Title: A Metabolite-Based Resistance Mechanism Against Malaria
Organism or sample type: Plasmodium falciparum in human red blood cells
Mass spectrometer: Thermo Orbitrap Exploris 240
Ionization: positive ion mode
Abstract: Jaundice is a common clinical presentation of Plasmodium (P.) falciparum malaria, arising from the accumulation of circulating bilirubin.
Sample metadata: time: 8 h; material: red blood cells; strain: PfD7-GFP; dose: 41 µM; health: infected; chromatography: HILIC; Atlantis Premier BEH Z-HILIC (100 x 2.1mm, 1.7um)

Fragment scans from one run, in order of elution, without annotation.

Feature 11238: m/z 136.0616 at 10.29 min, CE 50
136.0618 100
67.2641 7

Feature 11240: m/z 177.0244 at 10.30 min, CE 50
177.0248 100
159.9982 35
75.1043 19
133.9055 17

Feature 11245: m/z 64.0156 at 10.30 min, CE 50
41.4615 100
44.2486 95

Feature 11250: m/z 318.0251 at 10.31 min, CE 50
246.9333 100
161.8835 92
151.8520 81

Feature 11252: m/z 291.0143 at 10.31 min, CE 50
95.2216 100
82.0565 96
109.2476 88
89.0648 86
126.3393 83
128.0506 82

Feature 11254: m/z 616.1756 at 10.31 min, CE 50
498.1493 100
616.1770 92
557.1641 77
497.1413 72
592.1497 25
239.8996 20
367.9310 20

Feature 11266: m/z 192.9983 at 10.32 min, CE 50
49.3458 100
49.2378 88
75.6048 83
162.6467 82

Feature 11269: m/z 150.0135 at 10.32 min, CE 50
62.9817 100
120.0033 82
77.6496 53
41.5746 51
78.4490 43
111.3559 41
59.6218 40
111.3460 40
91.3787 39

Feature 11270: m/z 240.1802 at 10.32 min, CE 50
81.9140 100
86.4955 89

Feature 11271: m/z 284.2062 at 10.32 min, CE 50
211.7054 100
52.3340 84
103.1640 79
252.1839 79
144.7148 71

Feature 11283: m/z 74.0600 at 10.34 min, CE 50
46.0651 100
74.0603 6

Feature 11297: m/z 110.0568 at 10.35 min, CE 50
63.0482 100
110.0600 35
58.8681 22
50.5288 21

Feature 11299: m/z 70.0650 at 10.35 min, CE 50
70.0650 100
50.7634 16

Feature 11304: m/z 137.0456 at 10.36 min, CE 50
137.0458 100
105.9798 11

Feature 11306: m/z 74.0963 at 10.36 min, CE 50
74.0964 100
46.0651 11

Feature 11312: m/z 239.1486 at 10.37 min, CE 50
131.1181 100
70.0652 85
88.0758 72
152.0373 52
89.0597 40
84.0811 33
99.0921 32

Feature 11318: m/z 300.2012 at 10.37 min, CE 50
50.2705 100
50.4390 94
230.0403 78
169.7713 77
55.7863 75
119.4518 72

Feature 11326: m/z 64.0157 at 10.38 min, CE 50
41.5768 100
41.1448 96

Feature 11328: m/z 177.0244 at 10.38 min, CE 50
108.5762 100
47.2588 86

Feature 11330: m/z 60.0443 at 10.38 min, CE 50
60.0443 100
43.0178 35
42.0337 3

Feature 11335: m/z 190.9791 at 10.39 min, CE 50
63.1882 100
153.4639 90
147.1592 83
55.0628 83

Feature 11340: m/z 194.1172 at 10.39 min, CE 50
135.0440 100
194.1174 64
58.0652 28
107.0489 18
166.0968 7

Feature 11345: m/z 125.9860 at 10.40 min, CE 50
108.0447 100
50.0145 28
60.9482 26
90.9550 25

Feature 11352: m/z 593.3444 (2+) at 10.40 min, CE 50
472.2617 100
124.3946 91
822.9842 91
163.2205 84

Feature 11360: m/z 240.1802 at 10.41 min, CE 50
70.3003 100
51.9092 96
128.4675 84

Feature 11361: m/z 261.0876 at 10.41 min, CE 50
261.0901 100
78.6236 94
57.5583 84
94.5569 79

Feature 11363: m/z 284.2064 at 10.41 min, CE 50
94.9465 100
217.9275 92
271.6971 91
204.7692 90

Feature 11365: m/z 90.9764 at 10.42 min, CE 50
74.3441 100
52.7448 97
58.6514 84
43.0158 82
52.7982 77

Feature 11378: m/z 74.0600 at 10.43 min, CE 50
46.0650 100
74.0602 9

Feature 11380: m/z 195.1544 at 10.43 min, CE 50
45.0335 100
74.0786 75
89.0596 43
195.1543 22

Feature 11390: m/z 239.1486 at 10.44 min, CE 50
131.1181 100
89.0597 92
88.0758 82
152.0373 64
70.0653 60
112.0989 60
84.0807 33
100.0759 30

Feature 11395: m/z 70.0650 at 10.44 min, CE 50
70.0650 100
52.0718 18

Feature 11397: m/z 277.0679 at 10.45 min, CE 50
234.1092 100
240.6391 100
80.4911 95
70.9266 93

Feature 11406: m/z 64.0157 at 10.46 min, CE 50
55.5931 100
49.8642 96
52.9713 94

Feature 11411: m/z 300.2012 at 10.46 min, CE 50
247.4115 100
78.6134 93
55.9265 86
75.5015 84

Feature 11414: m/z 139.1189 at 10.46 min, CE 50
139.1228 100
92.1104 17
111.0919 17
98.0963 11
70.0650 6
97.0765 6
91.0311 6
78.8942 5
121.0389 5

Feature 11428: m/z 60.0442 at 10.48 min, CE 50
60.0443 100
43.0178 34
42.0338 2

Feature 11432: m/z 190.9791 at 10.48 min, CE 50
46.9276 100
56.8888 95
82.4672 94
49.4642 91
53.4160 89
149.2201 89

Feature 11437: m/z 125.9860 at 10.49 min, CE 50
108.0444 100
67.0690 34
76.9683 30

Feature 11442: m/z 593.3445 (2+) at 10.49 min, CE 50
322.0885 100
365.6454 94

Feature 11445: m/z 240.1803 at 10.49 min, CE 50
120.4447 100
56.7526 89

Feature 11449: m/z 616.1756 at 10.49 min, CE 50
616.1747 100
498.1523 74
557.1611 62
497.1458 48
298.1211 16
308.0906 16

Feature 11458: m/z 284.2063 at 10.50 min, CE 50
96.0863 100
190.4094 97
85.1066 87
197.4483 84

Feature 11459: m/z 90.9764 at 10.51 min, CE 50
83.6606 100

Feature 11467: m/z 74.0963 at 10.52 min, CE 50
74.0964 100
46.0651 10

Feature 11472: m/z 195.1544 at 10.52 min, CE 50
45.0334 100
74.0786 81
89.0597 37
195.1526 24

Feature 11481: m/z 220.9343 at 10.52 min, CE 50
134.7047 100
53.0086 94
189.4840 92
79.7486 90

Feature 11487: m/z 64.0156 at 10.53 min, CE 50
44.9071 100
50.3155 98
62.4826 86

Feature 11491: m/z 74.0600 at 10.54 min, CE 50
46.0650 100
74.0604 7

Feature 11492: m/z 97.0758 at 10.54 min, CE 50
97.0759 100
76.8500 11

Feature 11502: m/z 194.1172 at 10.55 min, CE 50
135.0442 100
194.1167 56
58.0650 28
107.0492 20

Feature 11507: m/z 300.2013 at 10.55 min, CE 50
199.2776 100
165.4474 97
115.1478 95
54.1921 93
111.6823 90
186.7537 88
54.3316 85
114.7337 85

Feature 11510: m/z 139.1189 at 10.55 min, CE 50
139.1228 100
111.0918 15
98.0964 13
92.1103 12
42.0338 8
70.0651 7
121.0401 6
44.9578 4
91.0685 4

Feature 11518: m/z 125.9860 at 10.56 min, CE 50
108.0445 100
50.9461 39
86.8823 37

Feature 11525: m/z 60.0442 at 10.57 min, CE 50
60.0443 100
43.0178 33
42.0338 2

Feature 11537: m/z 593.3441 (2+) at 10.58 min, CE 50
771.1063 100
293.8977 100
1156.4191 97
1099.3867 96
201.7706 96
143.1530 95
361.0226 95
679.8834 93
536.2348 91
924.5753 90
173.4215 83

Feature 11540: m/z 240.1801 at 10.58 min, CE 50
153.8014 100
88.4491 95
106.6342 85
106.0820 83

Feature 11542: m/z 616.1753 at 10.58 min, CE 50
557.1633 100
498.1481 91
616.1733 86
497.1436 47
81.9115 16

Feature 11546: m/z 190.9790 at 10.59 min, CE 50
105.9631 100
82.0629 70
71.9171 70
159.1169 66

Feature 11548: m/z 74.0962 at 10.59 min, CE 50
74.0963 100
46.0650 11

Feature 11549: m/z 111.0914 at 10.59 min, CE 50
111.0915 100
70.0650 21

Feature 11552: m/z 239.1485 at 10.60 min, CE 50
89.0597 100
131.1179 84
88.0756 65
70.0653 47
152.0367 45
84.0805 37
91.9671 29
58.9952 29

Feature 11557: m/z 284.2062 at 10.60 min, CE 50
101.7788 100
157.7401 90
173.2574 86
176.0549 83

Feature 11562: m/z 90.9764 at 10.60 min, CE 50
64.5711 100
55.6741 100
66.2992 97
58.6983 92
71.9954 91
54.6032 87

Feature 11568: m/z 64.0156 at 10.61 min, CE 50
55.1193 100
49.3887 90

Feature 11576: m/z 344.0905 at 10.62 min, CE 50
344.0894 100
326.0825 48
55.8201 38
94.7541 35
68.1614 30

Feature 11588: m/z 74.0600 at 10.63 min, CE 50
46.0651 100
74.0601 8

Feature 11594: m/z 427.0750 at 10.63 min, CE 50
98.9754 100
75.0098 60
356.1224 53
278.8313 52

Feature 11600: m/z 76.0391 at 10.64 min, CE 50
76.0390 100
47.2899 65

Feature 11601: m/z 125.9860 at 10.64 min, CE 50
108.0445 100
81.0334 29
68.0786 25
48.9064 24

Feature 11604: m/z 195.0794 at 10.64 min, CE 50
195.0776 100
45.0335 84
89.0599 42
152.0374 28
87.0917 26

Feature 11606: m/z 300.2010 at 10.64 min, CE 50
142.1291 100
132.3969 75
160.5848 75
183.0954 71

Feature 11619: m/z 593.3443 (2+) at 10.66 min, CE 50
127.8075 100
468.7078 96
348.1829 91
314.2371 82
468.9117 79
156.0963 78

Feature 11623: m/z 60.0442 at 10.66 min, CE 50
60.0443 100
43.0178 36
42.0338 2
53.1704 1
